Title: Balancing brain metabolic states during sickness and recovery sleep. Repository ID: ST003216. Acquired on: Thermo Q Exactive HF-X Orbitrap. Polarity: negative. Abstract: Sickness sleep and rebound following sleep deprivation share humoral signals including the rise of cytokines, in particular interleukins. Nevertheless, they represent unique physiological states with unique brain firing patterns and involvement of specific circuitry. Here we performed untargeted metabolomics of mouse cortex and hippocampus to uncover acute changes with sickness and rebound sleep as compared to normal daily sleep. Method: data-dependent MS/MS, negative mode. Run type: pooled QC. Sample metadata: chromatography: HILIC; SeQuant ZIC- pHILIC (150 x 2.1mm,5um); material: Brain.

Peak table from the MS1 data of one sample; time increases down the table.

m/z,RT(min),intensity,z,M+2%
156.9459,17.83,2.9e7,-,-
156.9460,17.98,3.0e7,-,-
86.9746,18.05,7.1e6,-,-
350.9204,18.06,2.0e7,-,-
156.9460,18.09,2.9e7,-,-
86.9746,18.12,7.2e6,-,-
174.9565,18.28,1.0e8,-,-
86.9746,18.44,7.4e6,-,-
156.9459,18.45,2.9e7,-,-
86.9746,18.51,6.3e6,-,-
86.9746,18.68,7.3e6,-,-
156.9459,18.74,2.7e7,-,-
156.9460,18.85,2.6e7,-,-
116.9284,19.16,8.4e6,-,-
116.9284,19.24,1.0e7,-,-
219.1753,19.39,1.2e7,1,1
94.9805,19.39,6.2e6,-,-
94.9805,19.45,6.6e6,-,-
94.9805,19.54,7.0e6,-,-
116.9285,19.61,1.4e7,-,-
116.9284,19.67,1.5e7,-,-
116.9284,19.70,1.5e7,-,-
94.9805,19.72,8.1e6,-,-
116.9284,19.74,1.6e7,-,-
116.9284,19.81,1.6e7,-,-
116.9284,19.84,1.6e7,-,-
94.9805,19.84,8.2e6,-,-
116.9284,19.97,1.7e7,-,-
94.9806,20.02,7.2e6,-,-
94.9805,20.05,7.5e6,-,-
116.9284,20.09,1.7e7,-,-
94.9805,20.24,7.0e6,-,-
91.0220,20.30,6.1e6,-,-
116.9284,20.31,1.6e7,-,-
94.9805,20.31,6.2e6,1,-
116.9284,20.41,1.7e7,-,-
91.0221,20.47,6.3e6,-,-
91.0220,20.53,6.5e6,-,-
91.0220,20.60,6.1e6,-,-
94.9805,20.69,6.6e6,-,-
116.9284,20.71,1.8e7,-,-
91.0220,20.72,6.2e6,-,-
116.9285,20.77,1.7e7,1,-
91.0221,20.81,6.1e6,-,-
116.9284,20.90,1.8e7,1,3
94.9805,21.01,7.0e6,-,-
91.0220,21.07,6.3e6,-,-
94.9805,21.12,7.0e6,-,-
94.9805,21.16,6.9e6,-,-
91.0220,21.16,6.5e6,-,-
116.9284,21.17,1.7e7,-,-
94.9805,21.20,7.0e6,-,-
91.0220,21.20,6.7e6,-,-
116.9284,21.28,1.7e7,-,-
116.9284,21.34,1.6e7,1,-
94.9805,21.35,7.1e6,-,-
91.0220,21.47,6.3e6,-,-
116.9284,21.53,1.5e7,1,-
116.9284,21.57,1.4e7,1,-
94.9805,21.57,7.2e6,-,-
91.0220,21.57,6.2e6,-,-
91.0220,21.64,6.4e6,-,-
94.9805,21.66,7.3e6,-,-
91.0220,21.72,6.3e6,-,-
94.9805,21.73,7.1e6,-,-
91.0220,21.79,6.3e6,-,-
116.9284,21.85,1.1e7,-,-
94.9805,21.85,6.9e6,-,-
116.9284,21.88,1.2e7,-,-
94.9805,21.88,6.9e6,-,-
91.0220,21.88,6.8e6,-,-
116.9284,21.93,1.1e7,-,-
91.0220,21.93,6.6e6,1,-
94.9805,21.93,6.6e6,-,-
91.0220,22.12,6.8e6,-,-
116.9284,22.20,1.0e7,-,-
94.9805,22.24,6.6e6,-,-
116.9285,22.36,9.5e6,-,-
94.9805,22.37,6.7e6,-,-
91.0220,22.42,6.6e6,-,-
116.9285,22.50,9.2e6,-,-
91.0220,22.50,6.9e6,-,-
94.9805,22.53,6.7e6,-,-
116.9284,22.64,8.7e6,-,-
91.0220,22.64,6.5e6,-,-
94.9805,22.64,6.2e6,-,-
91.0220,22.68,6.9e6,-,-
94.9805,22.69,6.6e6,-,-
91.0220,22.81,6.7e6,-,-
94.9806,22.87,6.4e6,-,-
116.9284,22.88,9.1e6,-,-
94.9805,22.94,6.9e6,-,-
91.0220,22.96,6.9e6,-,-
116.9285,23.07,8.5e6,-,-
116.9285,23.17,8.6e6,-,-
94.9806,23.17,6.5e6,-,-
91.0220,23.20,7.0e6,1,-
94.9805,23.20,6.9e6,-,-
116.9284,23.25,9.1e6,-,-
91.0220,23.33,6.9e6,-,-
116.9284,23.35,9.1e6,-,-
94.9805,23.50,6.8e6,-,-
116.9285,23.54,8.4e6,-,-
94.9805,23.67,7.0e6,-,-
91.0220,23.70,6.3e6,-,-
116.9284,23.73,9.0e6,-,-
94.9805,23.73,7.2e6,-,-
94.9805,23.77,7.2e6,-,-
91.0220,23.80,6.5e6,-,-
94.9805,23.83,7.3e6,-,-
116.9285,23.92,8.7e6,-,-
116.9284,23.95,9.1e6,-,-
91.0220,23.96,6.4e6,-,-
116.9285,24.03,8.3e6,-,-
91.0220,24.06,6.2e6,-,-
94.9805,24.14,7.4e6,1,-
94.9805,24.18,7.6e6,-,-
91.0220,24.18,6.3e6,-,-
116.9286,24.30,8.5e6,-,-
116.9284,24.38,9.1e6,-,-
94.9805,24.55,7.7e6,-,-
94.9806,24.59,7.3e6,-,-
91.0220,24.62,6.2e6,-,-
91.0220,24.72,6.2e6,-,-
116.9284,24.74,8.8e6,-,-
94.9805,24.75,8.0e6,-,-
94.9806,24.81,7.4e6,-,-
116.9284,24.82,8.6e6,-,-
94.9806,24.85,7.6e6,-,-
94.9805,24.88,8.1e6,-,-
116.9285,24.89,8.5e6,-,-
91.0220,24.89,6.1e6,-,-
166.0542,24.91,6.2e6,-,-
116.9284,24.94,9.4e6,-,-
166.0542,25.03,6.3e6,-,-
94.9805,25.06,7.9e6,-,-
116.9284,25.07,8.7e6,-,-
116.9284,25.19,8.6e6,-,-
166.0541,25.27,6.6e6,-,-
116.9284,25.29,8.6e6,-,-
94.9805,25.29,8.3e6,-,-
166.0542,25.36,6.9e6,-,-
94.9806,25.42,7.8e6,-,-
94.9805,25.61,8.0e6,-,-
166.0542,25.63,7.0e6,-,-
166.0542,25.68,7.1e6,-,-
94.9805,25.70,8.4e6,-,-
166.0541,25.85,7.1e6,-,-
116.9284,25.88,8.2e6,-,-
94.9805,25.92,8.4e6,-,-
